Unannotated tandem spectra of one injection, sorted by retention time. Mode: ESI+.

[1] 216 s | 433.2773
97.1016:2 137.0615:3 171.1030:2 235.0953:2 249.0421:2 249.0729:2 262.1109:2 285.1014:2 287.1471:3 389.2463:2 431.1577:2 431.2051:4 431.2257:4 433.2758:100

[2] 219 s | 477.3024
143.0700:4 245.0484:4 260.0509:4 260.1357:4 280.9963:5 284.1494:5 325.1601:4 417.2278:5 461.2706:4 474.2593:5 474.2982:5 475.2380:8 475.7509:5 477.3012:100

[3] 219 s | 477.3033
99.0489:3 107.0434:4 133.0831:3 133.1026:3 146.0915:3 151.1101:3 204.0923:3 209.1503:4 251.1325:3 269.1167:3 442.1951:3 475.2177:6 475.2559:6 477.3008:100

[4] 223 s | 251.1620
141.0882:6 168.9852:3 169.0882:4 172.0738:3 177.1256:5 178.1208:3 182.0469:3 191.0478:3 201.0317:4 205.0955:4 211.0634:4 232.1339:3 240.1006:7 251.1602:100

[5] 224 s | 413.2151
109.0604:8 109.1004:9 147.0821:7 155.0658:7 171.0070:9 191.1004:8 209.0833:7 248.1752:7 319.0227:9 339.1931:9 411.0679:9 411.2307:21 411.2651:14 413.2112:100

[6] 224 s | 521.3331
95.0450:5 155.0268:4 166.9489:4 211.0998:4 239.1350:4 251.1603:5 265.1483:4 291.6805:4 297.1352:5 407.1909:4 463.2928:6 518.3083:5 519.2914:21 521.3284:100

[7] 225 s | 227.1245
109.0990:10 127.0722:6 137.0998:6 139.0696:6 141.0484:6 151.1078:9 162.0990:12 179.1812:6 185.0812:6 189.0218:7 196.0696:6 205.0934:8 214.0735:7 227.1248:100

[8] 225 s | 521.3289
124.0785:10 151.0703:10 227.1282:11 295.1422:13 331.1440:10 335.1472:8 397.1102:10 429.1937:10 519.1566:9 519.2215:9 519.2545:19 519.2915:36 519.3305:20 521.3259:100

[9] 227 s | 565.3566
95.0815:4 131.0500:5 167.0709:5 195.1004:4 207.0672:4 251.1298:6 279.1091:8 343.2074:5 450.1994:5 504.3112:6 563.2827:16 563.3094:16 563.4052:5 565.3559:100

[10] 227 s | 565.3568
249.1445:4 267.1484:8 281.0201:4 323.0892:4 409.2215:5 465.2059:5 527.1371:4 549.2871:5 562.2350:7 563.2401:8 563.2791:16 563.3242:15 563.3586:18 565.3562:100

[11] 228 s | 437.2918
133.1003:4 151.0725:5 151.1169:4 165.8591:4 217.1490:6 223.1201:4 297.1954:4 377.2086:4 391.1208:4 391.1862:4 435.1943:12 435.2328:39 435.2707:45 437.2864:100

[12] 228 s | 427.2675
137.0992:10 139.0772:10 171.1145:10 225.1239:10 263.1193:10 269.1411:14 277.1096:14 309.2097:13 335.2167:13 384.1790:11 391.2554:11 395.1308:11 425.2491:32 427.2691:100

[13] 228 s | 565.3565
219.0730:13 227.0676:13 236.1263:14 264.0316:11 322.1552:12 353.1922:12 367.1827:13 369.1350:12 385.1300:15 449.2485:11 562.8081:11 563.2770:39 563.3251:31 565.3530:100

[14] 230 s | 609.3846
143.1121:7 186.0834:7 276.1385:6 355.1218:8 363.2195:9 387.1913:7 437.2400:7 465.0102:9 475.2557:6 479.3069:6 593.3628:7 607.2850:11 607.3378:17 609.3796:100

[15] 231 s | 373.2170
121.0636:4 135.0782:4 141.0896:5 148.1157:5 161.0645:5 169.1230:5 183.0464:5 189.0904:4 201.0765:5 201.1093:4 287.1280:7 299.0568:4 313.9437:5 373.2190:100

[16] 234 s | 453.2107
143.1043:8 209.0765:15 220.1376:5 245.0663:5 251.1181:10 265.1046:14 285.0205:5 294.1362:6 309.1662:10 335.1820:24 450.2300:15 451.2072:11 451.2644:100 453.2119:55

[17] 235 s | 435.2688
121.0251:4 137.0985:5 245.1311:5 251.1205:4 315.1701:4 319.1479:4 377.2188:7 401.2108:4 402.2211:4 417.2234:4 417.2562:7 433.2213:20 433.2604:21 435.2719:100

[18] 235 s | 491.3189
119.0815:4 135.0782:6 167.0694:3 184.0978:2 227.1269:3 245.1429:2 272.1190:3 273.1412:3 329.1897:2 471.2181:2 475.2621:2 476.5744:2 489.2275:6 491.3192:100

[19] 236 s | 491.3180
108.0586:1 125.1012:2 135.0753:2 181.0466:2 209.0775:2 305.1334:2 325.1107:2 452.3228:2 455.2477:2 475.2987:5 489.1939:2 489.2473:11 489.2950:4 491.3175:100

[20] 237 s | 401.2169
83.0841:21 97.1005:13 111.0758:16 125.0944:20 167.1050:12 171.1044:14 189.0920:9 189.1120:15 227.1217:13 329.1678:9 383.2002:12 399.1943:10 399.2201:11 401.2173:100

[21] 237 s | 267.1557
91.0491:9 93.0670:9 99.0795:9 114.0987:8 124.1247:8 154.0164:8 172.0950:11 180.0620:9 209.1216:11 211.0670:9 246.1217:8 249.1541:9 251.1264:9 267.1552:100

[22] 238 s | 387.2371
83.0831:22 125.0906:15 171.0994:14 199.1286:22 245.1306:13 256.8321:13 293.2144:13 298.1389:15 327.1699:12 334.1771:12 369.2216:19 371.1995:15 385.2666:14 387.2385:100

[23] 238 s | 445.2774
157.1032:3 160.0372:3 183.0961:4 209.0466:8 225.1162:3 245.0730:7 284.1841:4 290.2246:3 329.1487:4 368.2362:3 387.2150:3 390.2646:3 404.3043:4 445.2759:100

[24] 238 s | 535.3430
95.0453:4 153.0911:3 169.0843:3 210.1181:4 289.1752:3 293.1530:3 307.1844:3 380.2166:3 443.1982:4 477.2672:3 515.2465:3 533.2287:5 533.3064:20 535.3398:100

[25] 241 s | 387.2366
97.0981:10 107.0842:9 125.0916:13 145.0991:9 155.1016:12 171.0936:11 189.1095:9 227.0563:12 256.0599:10 275.0750:9 293.2173:12 385.1824:9 385.2497:12 387.2389:100

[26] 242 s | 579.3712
141.0921:5 239.0349:3 267.1577:5 281.1350:3 337.1041:5 353.2211:5 367.2066:4 523.3307:4 535.2300:4 543.8055:4 561.3494:4 577.2736:6 577.3286:22 579.3682:100

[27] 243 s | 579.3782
95.0829:15 125.0563:16 127.0741:33 191.1134:16 221.1184:24 267.1568:23 317.1795:16 319.1306:17 346.1458:16 387.1971:16 463.2709:22 476.1571:31 577.2136:17 577.3283:100

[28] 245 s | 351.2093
95.0496:13 95.0816:23 122.0552:9 180.0681:17 181.0836:15 191.1233:10 228.1400:16 229.9156:10 255.2089:9 331.1726:10 349.1285:9 349.1854:31 349.2306:10 351.2145:100

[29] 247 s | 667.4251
81.0347:6 175.1015:6 203.1041:9 308.0289:6 335.1832:6 379.2426:6 471.1954:9 542.1531:6 624.2280:6 664.4016:7 665.3137:7 665.3531:17 665.4099:11 667.4241:100

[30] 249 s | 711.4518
89.0576:12 151.1097:10 264.0966:9 291.2017:8 317.1162:9 350.0312:9 401.6902:9 449.1972:9 455.2285:8 491.2098:10 550.2151:9 708.3683:10 709.3674:16 711.4468:100
